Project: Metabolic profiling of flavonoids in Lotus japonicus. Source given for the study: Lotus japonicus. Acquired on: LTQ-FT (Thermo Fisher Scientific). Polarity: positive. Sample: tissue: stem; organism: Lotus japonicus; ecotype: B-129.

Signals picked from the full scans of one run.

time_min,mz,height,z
29.02,216.5575,2.0e4,-
29.02,486.6492,1.9e4,-
29.02,216.5555,1.9e4,-
29.02,297.5832,1.3e4,-
29.02,297.5809,1.1e4,-
29.02,569.8268,1.1e4,-
29.02,291.0864,1.1e4,-
29.02,756.7179,1.1e4,-
29.02,253.0770,9.9e3,-
29.06,757.2698,2.6e4,-
29.06,426.1372,2.2e4,-
29.06,216.5568,1.6e4,-
29.06,768.1989,1.3e4,-
29.09,776.1730,1.9e4,2
29.09,439.1135,1.8e4,-
29.09,757.1544,1.3e4,-
29.09,1220.3394,1.3e4,-
29.09,388.0961,9.1e3,-
29.09,768.2185,6.8e3,-
29.13,1189.0235,2.1e4,2
29.13,404.1554,2.0e4,-
29.13,1134.6821,2.0e4,-
29.13,1296.6388,1.6e4,-
29.13,801.1835,1.5e4,-
29.13,609.3001,6.1e3,-
29.17,1134.5568,2.9e4,-
29.17,1123.6078,1.8e4,-
29.17,1123.7963,4.9e3,-
29.21,556.2393,2.6e4,-
29.21,521.2020,2.4e4,-
29.21,294.2640,2.4e4,-
29.27,340.1602,1.8e4,-
29.27,405.4584,1.3e4,-
29.27,207.1591,7.1e3,-
29.27,559.3694,4.9e3,-
29.33,743.2031,3.8e4,-
29.33,454.1226,2.0e4,-
29.37,374.5647,1.9e4,3
29.37,378.0302,1.8e4,-
29.37,272.1913,1.1e4,-
29.37,1124.7489,1.1e4,-
29.41,586.2348,1.8e4,-
29.41,305.1421,7.7e3,-
29.41,559.3532,6.3e3,-
29.41,367.2342,4.7e3,-
29.45,413.2147,3.4e4,-
29.45,787.2293,2.8e4,-
29.45,229.1795,1.3e4,-
29.45,811.3958,9.5e3,-
29.45,1119.6819,8.2e3,-
29.45,503.1162,8.0e3,-
29.45,405.7099,7.5e3,-
29.45,570.3336,7.3e3,-
29.45,569.8190,4.9e3,-
29.49,307.0926,2.2e4,-
29.49,465.1282,7.6e3,-
29.53,231.5627,2.0e4,2
29.53,231.5606,1.6e4,2
29.57,454.1171,2.5e4,2
29.57,463.1108,1.7e4,-
29.57,940.1803,1.3e4,-
29.57,409.1835,1.0e4,-
29.62,443.1263,3.5e4,2
29.62,1349.3813,2.0e4,-
29.62,295.4220,1.3e4,-
29.68,1123.6068,2.1e4,-
29.68,1296.3512,1.4e4,-
29.68,812.4205,1.1e4,-
29.68,309.9976,6.8e3,-
29.74,1082.2741,3.0e4,-
29.74,1141.6589,2.5e4,1
29.74,541.3884,1.8e4,-
29.74,541.5557,1.6e4,-
29.74,377.1458,1.2e4,-
29.74,464.1874,8.4e3,-
29.74,281.1698,7.9e3,-
29.74,569.8334,7.1e3,-
29.74,367.2339,6.2e3,3
29.78,832.3241,3.0e4,-
29.78,936.5258,2.3e4,-
29.78,377.0415,1.9e4,-
29.78,1092.4446,1.9e4,-
29.78,541.4722,1.5e4,-
29.78,464.1919,1.4e4,-
29.78,541.3047,1.2e4,3
29.78,550.8408,1.1e4,-
29.78,464.3337,1.0e4,-
29.78,464.1134,8.5e3,-
29.78,821.9084,8.3e3,-
29.78,541.5470,7.9e3,-
29.78,810.3756,7.2e3,-
29.78,1123.7803,5.4e3,-
29.78,570.3146,4.3e3,-
29.82,927.8075,2.5e4,-
29.82,928.4937,2.1e4,-
29.82,1092.1122,2.0e4,-
29.82,1092.2810,1.6e4,-
29.82,556.2392,1.6e4,-
29.82,1082.5682,1.1e4,2
29.82,818.4129,1.0e4,-
29.82,281.1705,7.1e3,-
29.87,465.1733,3.8e4,-
29.87,1083.9422,2.4e4,-
29.87,936.6703,2.0e4,-
29.87,1113.9538,1.8e4,-
29.87,1113.7856,1.8e4,3
29.87,955.1029,1.7e4,-
29.87,954.9595,1.6e4,-
29.87,389.2172,8.7e3,-
29.87,1310.5336,8.0e3,-
29.87,272.1914,7.7e3,-
29.87,270.1384,5.3e3,-
29.91,603.2403,2.7e4,-
29.91,608.1956,1.7e4,-
29.91,405.2084,1.6e4,2
29.91,1114.2850,1.2e4,-
29.91,381.0358,9.7e3,-
29.91,305.1425,8.5e3,-
29.95,751.1514,1.7e4,1
29.95,380.0268,7.5e3,-
29.95,609.2578,5.8e3,-
29.95,405.7052,3.7e3,-
30.02,570.1435,3.0e4,-
30.02,481.1316,1.2e4,-
30.02,409.1109,1.2e4,-
30.02,1139.6096,1.2e4,-
30.08,1289.1998,2.5e4,-
30.08,1289.4858,1.6e4,-
30.08,1128.4213,9.2e3,-
30.14,1289.6284,2.0e4,-
30.14,260.1130,1.2e4,-
30.14,1289.0553,9.3e3,-
30.21,1128.1748,9.0e3,-
30.21,559.3684,5.2e3,-
30.21,287.1619,5.0e3,-
30.21,1123.5528,4.9e3,-
30.27,557.1985,2.9e4,-
30.27,1289.7712,1.9e4,-
30.33,235.1805,3.1e4,-
30.33,375.1264,2.7e4,-
30.33,304.6411,2.4e4,-
30.33,1146.7546,2.2e4,1
30.33,928.3110,1.1e4,-
30.33,561.8641,3.9e3,-
30.40,843.2566,3.5e4,-
30.40,865.2387,1.7e4,-
30.40,413.1423,7.3e3,-
30.40,252.2168,6.6e3,-
30.46,520.2030,2.2e4,-
30.46,651.2503,2.0e4,1
30.46,485.1660,1.4e4,-
30.46,272.1914,1.0e4,-
30.46,203.0953,6.8e3,-
30.46,270.1406,3.7e3,-
30.53,235.1804,2.8e4,-
30.53,865.2021,2.5e4,-
30.53,375.2304,5.2e3,-
30.59,884.2230,2.1e4,-
30.59,377.0415,1.6e4,-
30.59,821.4066,1.4e4,2
30.59,431.1156,1.0e4,-
30.59,609.2590,5.3e3,-
30.59,1120.6876,3.9e3,-
30.66,873.2668,3.8e4,-
30.66,294.2640,2.5e4,-
30.66,431.1210,2.4e4,-
30.66,895.2481,2.0e4,-
30.66,224.1857,9.3e3,-
30.66,405.7092,6.0e3,-
30.73,267.2359,8.0e3,-
30.73,610.2606,4.4e3,-
30.77,216.5556,4.0e3,-
30.83,405.4592,1.3e4,-
30.83,405.2034,8.7e3,-
30.83,216.5571,5.7e3,-
30.83,559.8533,4.7e3,-
30.90,757.2193,1.7e4,-
30.90,433.1069,1.2e4,-
30.90,563.3447,1.0e4,-
30.90,280.9240,6.1e3,-
30.90,1124.7899,5.5e3,-
30.90,570.3336,3.8e3,-
30.97,595.1661,3.7e4,-
30.97,363.6010,2.8e4,2
30.97,765.1659,1.8e4,-
30.97,238.0711,1.7e4,-
30.97,1097.3323,6.8e3,-
30.97,294.2608,4.5e3,-
31.02,434.1165,1.7e4,-
31.02,465.1032,1.7e4,-
31.02,367.2299,7.5e3,-
31.07,421.6284,1.1e4,-
31.07,250.2093,8.8e3,-
31.07,203.0951,6.1e3,-
31.07,559.8707,5.2e3,-
31.13,411.1992,2.4e4,-
31.17,654.1605,3.7e4,-
31.17,802.3284,1.2e4,-
31.17,277.1392,2.9e3,-
31.24,958.3196,3.4e4,-
31.24,376.0322,1.9e4,-
31.24,1123.6069,1.9e4,-
31.24,224.1858,9.1e3,-
31.30,398.2022,3.7e4,-
31.30,1148.7625,6.5e3,-
31.30,559.8565,4.7e3,-
31.30,433.1223,2.9e3,-
31.37,551.8549,1.6e4,-
31.37,305.5786,9.5e3,-
31.37,207.1590,7.4e3,-
31.37,1124.8138,3.8e3,-
31.47,421.6286,1.4e4,-
31.47,473.1058,1.3e4,-
31.47,559.3537,6.3e3,-
31.47,294.2605,4.4e3,-
31.51,886.2617,3.4e4,-
31.51,235.1800,3.1e4,-
31.51,423.1977,2.6e4,-
31.51,843.2329,1.9e4,-
31.51,451.1239,1.5e4,-
31.51,1123.7413,1.3e4,-
31.51,432.6197,9.1e3,-
31.51,260.1127,8.2e3,-
31.51,475.2103,4.9e3,-
31.55,374.8998,1.4e4,-
31.55,381.0358,8.2e3,-
31.55,515.2103,6.7e3,-
31.55,551.8461,6.0e3,-
31.61,510.1793,3.0e4,-
31.61,557.1985,1.1e4,-
31.61,267.2360,7.2e3,-
31.61,229.1411,5.8e3,-
31.61,287.1622,5.6e3,-
31.68,749.1905,3.2e4,-
31.68,363.6048,1.2e4,-
31.68,224.1856,7.9e3,-
31.68,405.7088,5.8e3,-
31.68,207.1591,4.8e3,-
31.68,367.5636,3.8e3,-
31.73,841.2403,1.7e4,-
31.73,287.0695,1.1e4,-
31.73,363.6011,7.0e3,-
31.77,1219.4343,2.3e4,1
31.77,376.0323,1.9e4,-
31.77,630.1347,1.8e4,-
31.77,649.1171,1.5e4,-
31.77,449.1080,1.4e4,-
31.77,203.7205,1.3e4,-
31.77,306.0798,8.8e3,-
31.77,316.5718,8.4e3,-
31.77,476.2213,7.6e3,-
31.77,561.8641,4.5e3,-
31.81,695.1139,1.3e4,-
31.81,621.6503,1.2e4,-
31.81,633.1291,1.2e4,-
31.81,203.7193,1.2e4,-
31.81,540.1713,8.6e3,-
31.81,295.2674,4.8e3,-
31.81,405.7054,4.1e3,-
31.85,718.2919,1.9e4,1
31.85,895.3492,1.6e4,-
31.85,683.2552,1.2e4,-
31.85,524.1584,7.0e3,-
31.85,305.5866,4.4e3,-
31.89,723.2475,1.3e4,-
31.89,357.1300,8.8e3,-
31.89,250.2094,8.6e3,-
31.89,411.1400,7.8e3,-
31.89,224.1854,6.7e3,-
31.89,1120.6844,6.2e3,-
31.89,339.6097,5.3e3,-
31.97,415.1576,3.0e4,-
31.97,294.2639,2.7e4,-
31.97,821.2122,2.2e4,-
31.97,818.4128,1.0e4,-
31.97,569.8194,4.0e3,-
31.97,224.7351,3.0e3,-
32.02,376.0324,2.0e4,-
32.06,475.1716,2.7e4,-
32.06,260.1127,8.8e3,-
32.12,207.1591,6.0e3,-
32.12,308.0008,5.9e3,-
32.12,203.0953,4.3e3,-
32.19,540.6129,1.5e4,-
32.19,757.2189,1.3e4,-
32.19,1119.6844,1.2e4,-
32.25,377.0416,2.4e4,-
32.25,463.1238,2.1e4,-
32.25,367.5648,4.0e3,-
32.32,272.1914,1.1e4,-
32.32,476.2215,4.4e3,-
32.38,294.2640,2.8e4,-
32.38,405.2082,1.5e4,-
32.38,774.2826,1.3e4,-
32.38,821.9086,9.9e3,-
32.38,405.4543,8.9e3,-
32.38,595.1670,8.1e3,-
32.38,609.2586,6.3e3,-
32.38,1125.6102,5.4e3,-
32.38,281.1754,3.2e3,-
32.44,304.6409,2.2e4,2
32.44,480.1613,1.3e4,-
32.44,280.9234,4.9e3,-
32.51,918.2654,3.3e4,1
32.51,918.3244,2.9e4,1
32.51,668.2773,2.3e4,-
32.51,765.1668,1.3e4,-
32.51,1126.6446,1.2e4,-
32.51,1103.6624,9.6e3,-
32.51,382.0293,5.3e3,-
32.51,270.1411,3.4e3,-
32.57,613.3216,1.2e4,-
32.57,250.2093,7.8e3,-
32.57,380.0275,7.3e3,-
32.57,249.2004,2.5e3,-
32.63,774.2462,1.3e4,-
32.63,229.1410,7.9e3,-
32.63,270.1381,4.4e3,-
32.63,374.5503,3.1e3,-
32.69,548.2345,2.7e4,-
32.69,513.1972,2.4e4,-
32.69,304.6408,2.1e4,2
32.69,562.2134,1.3e4,-
32.69,551.3361,6.1e3,-
32.69,1087.6801,4.9e3,-
32.69,224.7346,4.7e3,-
32.69,224.7369,4.3e3,-
32.76,857.2724,3.8e4,-
32.76,410.2023,1.7e4,-
32.76,415.1577,1.6e4,-
32.76,540.9473,1.3e4,-
32.76,393.1762,1.1e4,-
32.76,260.1129,1.1e4,-
32.76,818.9142,8.5e3,-
32.76,236.1839,6.5e3,-
32.82,458.2235,3.2e4,-
32.82,936.2388,1.6e4,-
32.82,914.2283,7.4e3,-
32.82,810.8769,3.6e3,-
32.88,649.1384,3.5e4,-
32.88,305.1428,8.6e3,-
32.95,481.1344,3.7e4,-
32.95,559.8709,3.9e3,-
33.01,340.6390,3.7e4,-
33.01,703.2591,2.6e4,-
33.01,340.6360,2.0e4,-
33.01,673.2319,1.8e4,-
33.01,224.1857,1.1e4,-
33.01,270.1398,3.5e3,-
33.06,297.5816,2.8e4,2
33.06,1197.2911,2.5e4,-
33.06,595.1464,1.4e4,-
33.06,603.1321,1.3e4,-
33.10,445.1344,2.5e4,-
33.10,749.2268,2.2e4,-
33.10,272.1913,1.2e4,-
33.10,433.1129,1.0e4,-
33.10,1123.7795,7.4e3,1
33.10,308.5743,7.3e3,-
33.10,367.5704,4.8e3,-
33.10,1123.5512,4.5e3,-
33.14,633.1221,1.4e4,-
33.14,1203.4406,1.3e4,-
33.14,700.3389,1.2e4,-
33.14,348.5815,8.2e3,-
33.18,405.2076,1.4e4,2
33.23,676.3389,1.7e4,-
33.23,642.2396,1.4e4,-
33.23,718.2749,7.0e3,-
33.27,352.1606,2.2e4,-
33.27,562.2134,2.1e4,-
33.27,681.2943,1.6e4,-
33.27,550.8415,1.3e4,-
33.27,357.1158,9.1e3,-
33.27,1148.7598,6.0e3,-
33.27,570.3329,5.8e3,-
33.32,1101.6560,3.6e4,-
33.32,786.2825,2.5e4,-
33.32,1146.7546,2.2e4,-
33.32,404.1555,2.0e4,-
33.32,378.0304,1.9e4,-
33.32,746.2877,1.9e4,-
33.32,559.3626,1.5e4,-
33.32,405.4591,1.3e4,-
33.32,1121.7325,1.1e4,-
33.32,287.0697,1.1e4,-
33.32,550.2432,1.1e4,-
33.32,751.2438,9.8e3,-
33.32,281.1701,7.7e3,-
33.32,203.0954,7.0e3,-
33.32,405.7091,4.9e3,-
33.38,570.3254,1.7e4,-
33.38,811.2299,1.2e4,-
33.38,1140.6111,5.8e3,-
33.38,561.8634,5.1e3,-
33.44,294.2640,2.6e4,-
33.44,862.2988,2.5e4,-
33.44,1119.6843,1.2e4,-
33.44,271.1854,1.2e4,-
33.44,559.3546,6.1e3,-
